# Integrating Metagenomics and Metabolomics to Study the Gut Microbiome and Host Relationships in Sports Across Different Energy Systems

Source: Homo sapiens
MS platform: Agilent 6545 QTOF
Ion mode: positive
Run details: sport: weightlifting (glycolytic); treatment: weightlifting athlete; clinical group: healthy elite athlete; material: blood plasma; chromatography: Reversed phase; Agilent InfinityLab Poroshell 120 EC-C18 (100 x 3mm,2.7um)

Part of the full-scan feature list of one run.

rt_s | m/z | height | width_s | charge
702 | 1013.656 | 7.2e4 | 7 | 1
702 | 1003.158 | 2.3e4 | 7 | -
703 | 518.323 | 1.3e5 | 9 | 1
703 | 534.296 | 3.4e4 | 9 | 1
703 | 1044.586 | 2.0e4 | 8 | 1
703 | 402.357 | 1.7e4 | 7 | 1
703 | 595.259 | 1.2e4 | 10 | -
703 | 508.339 | 9.7e3 | 3 | 1
704 | 480.309 | 1.8e4 | 5 | 1
704 | 339.290 | 1.6e4 | 5 | 1
706 | 400.343 | 1.7e5 | 5 | 1
708 | 522.358 | 1.0e6 | 4 | 1
708 | 184.074 | 1.3e5 | 4 | -
708 | 544.338 | 8.7e4 | 4 | 1
708 | 1043.705 | 2.4e4 | 4 | 1
708 | 560.312 | 2.1e4 | 4 | 1
708 | 1017.687 | 1.0e4 | 10 | -
710 | 332.332 | 8.9e4 | 5 | 1
711 | 581.309 | 1.5e4 | 6 | 1
712 | 570.356 | 5.9e4 | 4 | 1
714 | 284.332 | 4.3e4 | 6 | 1
717 | 372.348 | 2.9e4 | 4 | 1
719 | 480.309 | 1.9e5 | 4 | 1
719 | 339.290 | 2.9e4 | 4 | 1
719 | 510.356 | 2.1e4 | 4 | 1
719 | 428.373 | 1.0e4 | 4 | 1
719 | 118.086 | 1.0e4 | 21 | -
719 | 502.291 | 9.9e3 | 4 | 1
721 | 546.355 | 4.6e4 | 4 | 1
721 | 438.298 | 2.0e4 | 4 | 1
722 | 482.362 | 2.2e5 | 5 | 1
722 | 426.359 | 1.3e5 | 5 | 1
723 | 1003.711 | 5.1e4 | 4 | 1
723 | 504.345 | 2.4e4 | 6 | 1
723 | 1081.660 | 1.1e4 | 5 | 1
723 | 548.813 | 9.7e3 | 5 | 2
724 | 522.364 | 1.5e6 | 6 | -
724 | 523.362 | 1.3e6 | 6 | 1
724 | 1043.707 | 9.3e5 | 5 | 1
724 | 1065.688 | 7.4e4 | 5 | 1
724 | 184.073 | 6.5e4 | 6 | 1
724 | 104.107 | 6.4e4 | 7 | 1
724 | 1054.689 | 1.9e4 | 5 | 2
724 | 1070.161 | 1.7e4 | 5 | 2
724 | 1096.618 | 1.6e4 | 6 | 1
724 | 621.274 | 1.3e4 | 7 | 1
724 | 550.316 | 1.1e4 | 5 | 2
724 | 795.011 | 1.1e4 | 6 | 2
725 | 544.338 | 1.4e5 | 9 | 1
725 | 1001.694 | 3.9e4 | 4 | 1
725 | 560.312 | 3.8e4 | 9 | 1
726 | 480.346 | 2.3e5 | 4 | 1
732 | 426.359 | 2.2e4 | 5 | 1
732 | 399.251 | 2.0e4 | 4 | 1
733 | 548.372 | 1.3e4 | 5 | 1
734 | 233.190 | 1.5e4 | 4 | 1
734 | 398.364 | 1.0e4 | 5 | 1
735 | 572.372 | 5.4e4 | 5 | 1
736 | 510.357 | 1.3e5 | 4 | 1
736 | 532.338 | 1.0e4 | 5 | -
744 | 326.379 | 1.1e5 | 6 | 1
745 | 508.377 | 9.2e4 | 5 | 1
746 | 510.356 | 2.6e5 | 5 | 1
746 | 532.339 | 2.3e4 | 5 | 1
746 | 223.064 | 1.0e4 | 4 | -
747 | 548.372 | 1.1e5 | 4 | 1
747 | 570.354 | 9.8e3 | 4 | 1
748 | 506.361 | 1.2e4 | 5 | 1
751 | 270.316 | 1.1e4 | 6 | 1
752 | 223.064 | 2.0e4 | 5 | -
753 | 281.052 | 1.0e4 | 4 | 1
754 | 243.175 | 1.3e4 | 5 | 1
755 | 762.559 | 1.5e4 | 6 | 1
756 | 383.205 | 1.3e4 | 5 | 1
757 | 149.024 | 2.1e5 | 5 | 1
757 | 121.028 | 2.7e4 | 5 | 1
757 | 129.018 | 2.5e4 | 5 | -
757 | 185.081 | 2.0e4 | 4 | 1
757 | 718.532 | 1.9e4 | 5 | 1
757 | 494.361 | 1.7e4 | 5 | 1
757 | 508.377 | 1.3e4 | 5 | 1
757 | 590.382 | 1.3e4 | 5 | 1
757 | 548.372 | 1.2e4 | 6 | -
758 | 782.571 | 4.8e5 | 5 | 1
758 | 758.571 | 3.0e5 | 5 | 1
758 | 786.602 | 1.4e5 | 5 | 1
758 | 760.585 | 1.3e5 | 5 | 1
758 | 808.586 | 7.5e4 | 6 | 1
758 | 810.600 | 3.6e4 | 5 | 1
758 | 732.555 | 2.8e4 | 5 | 1
758 | 812.616 | 2.3e4 | 6 | 1
758 | 794.607 | 2.3e4 | 5 | 1
758 | 768.591 | 2.0e4 | 5 | 1
758 | 756.555 | 1.8e4 | 5 | 1
758 | 703.576 | 1.3e4 | 5 | 1
758 | 766.575 | 1.3e4 | 6 | 1
758 | 834.602 | 1.3e4 | 5 | 1
758 | 785.650 | 1.2e4 | 5 | -
758 | 744.590 | 1.1e4 | 6 | 1
758 | 742.576 | 1.1e4 | 5 | 1
759 | 674.506 | 2.4e4 | 5 | 1
761 | 630.480 | 2.4e4 | 5 | 1
763 | 586.453 | 3.1e4 | 5 | 1
765 | 542.428 | 3.0e4 | 5 | 1
767 | 498.401 | 2.5e4 | 5 | 1
768 | 118.086 | 1.1e4 | 67 | -
769 | 454.375 | 1.8e4 | 6 | 1
769 | 393.322 | 1.1e4 | 6 | 1
770 | 482.325 | 1.2e4 | 4 | 1
770 | 410.348 | 1.1e4 | 5 | 1
770 | 349.296 | 1.0e4 | 5 | 1
771 | 430.390 | 6.5e4 | 5 | 1
772 | 854.585 | 9.9e3 | 8 | 1
774 | 428.374 | 9.4e4 | 5 | 1
774 | 810.558 | 2.2e4 | 7 | 1
775 | 524.374 | 1.2e6 | 5 | 1
775 | 184.073 | 1.3e5 | 5 | 1
775 | 546.354 | 1.1e5 | 5 | 1
775 | 525.423 | 3.9e4 | 8 | -
775 | 1047.736 | 2.9e4 | 4 | 1
775 | 562.328 | 2.5e4 | 5 | 1
775 | 125.000 | 1.4e4 | 5 | -
775 | 104.107 | 9.6e3 | 5 | -
776 | 766.532 | 3.2e4 | 7 | 1
777 | 360.363 | 3.2e4 | 6 | 1
779 | 722.506 | 3.6e4 | 8 | 1
781 | 678.480 | 4.1e4 | 7 | 1
783 | 634.453 | 4.6e4 | 7 | 1
784 | 454.389 | 1.0e4 | 4 | 1
785 | 590.427 | 4.1e4 | 8 | 1
786 | 400.379 | 4.4e4 | 5 | 1
788 | 482.325 | 1.1e5 | 5 | 1
788 | 341.305 | 1.4e4 | 5 | 1
788 | 338.342 | 1.1e4 | 58 | -
790 | 804.553 | 2.2e4 | 22 | 1
790 | 502.375 | 2.1e4 | 7 | 1
790 | 780.554 | 1.6e4 | 22 | 1
791 | 458.348 | 1.1e4 | 7 | 1
792 | 546.354 | 2.0e5 | 9 | -
792 | 546.400 | 3.5e4 | 14 | 1
792 | 563.330 | 1.4e4 | 8 | 1
793 | 524.384 | 1.5e6 | 4 | -
793 | 525.378 | 1.3e6 | 6 | 1
793 | 1047.739 | 1.2e6 | 5 | 1
793 | 524.467 | 3.7e5 | 6 | -
793 | 524.492 | 2.9e5 | 5 | -
793 | 1069.718 | 9.3e4 | 5 | 1
793 | 184.073 | 6.8e4 | 6 | 1
793 | 526.423 | 3.4e4 | 6 | -
793 | 506.362 | 2.2e4 | 6 | 1
793 | 1058.719 | 1.9e4 | 5 | 2
793 | 814.012 | 1.6e4 | 5 | 2
793 | 1074.193 | 1.5e4 | 5 | 2
793 | 1085.691 | 1.2e4 | 5 | 1
794 | 104.107 | 6.1e4 | 6 | 1
794 | 552.331 | 1.5e4 | 6 | 2
795 | 547.357 | 5.8e4 | 9 | 1
795 | 562.328 | 4.6e4 | 8 | -
798 | 257.191 | 1.6e4 | 5 | 1
811 | 550.388 | 4.5e4 | 6 | 1
811 | 185.118 | 4.5e4 | 5 | 1
811 | 139.112 | 3.3e4 | 5 | 1
811 | 121.101 | 1.4e4 | 5 | -
811 | 309.204 | 1.2e4 | 9 | 1
814 | 505.351 | 9.8e3 | 4 | 1
816 | 111.117 | 2.8e4 | 5 | -
816 | 466.330 | 2.1e4 | 6 | 1
817 | 69.070 | 9.8e3 | 6 | -
821 | 510.393 | 4.4e4 | 6 | 1
822 | 508.377 | 3.3e4 | 6 | 1
823 | 521.421 | 1.5e4 | 5 | -
825 | 336.327 | 1.3e4 | 7 | 1
833 | 98.961 | 1.3e4 | 131 | -
834 | 388.394 | 1.3e4 | 5 | 1
834 | 485.290 | 1.2e4 | 6 | -
836 | 805.556 | 1.2e4 | 47 | -
841 | 804.553 | 2.6e4 | 48 | -
843 | 538.388 | 1.6e4 | 5 | 1
844 | 485.292 | 1.3e6 | 5 | 1
844 | 507.273 | 3.3e5 | 5 | 1
844 | 133.101 | 3.3e5 | 4 | 1
844 | 502.318 | 2.9e5 | 4 | 1
844 | 523.247 | 2.3e5 | 5 | 1
844 | 189.112 | 2.0e5 | 4 | 1
844 | 149.096 | 1.6e5 | 4 | 1
844 | 986.600 | 1.6e5 | 4 | 1
844 | 337.202 | 1.6e5 | 4 | 1
844 | 171.102 | 1.3e5 | 5 | 1
844 | 991.556 | 1.0e5 | 4 | 1
844 | 127.075 | 4.8e4 | 4 | 1
844 | 153.091 | 3.9e4 | 5 | 1
844 | 104.062 | 3.7e4 | 5 | -
844 | 1007.529 | 3.6e4 | 4 | 1
844 | 351.181 | 3.1e4 | 4 | 1
844 | 530.349 | 3.1e4 | 5 | 1
844 | 111.081 | 2.5e4 | 5 | -
844 | 516.333 | 2.3e4 | 5 | 1
844 | 319.191 | 2.1e4 | 5 | 1
844 | 85.065 | 2.0e4 | 5 | -
844 | 105.070 | 1.7e4 | 5 | -
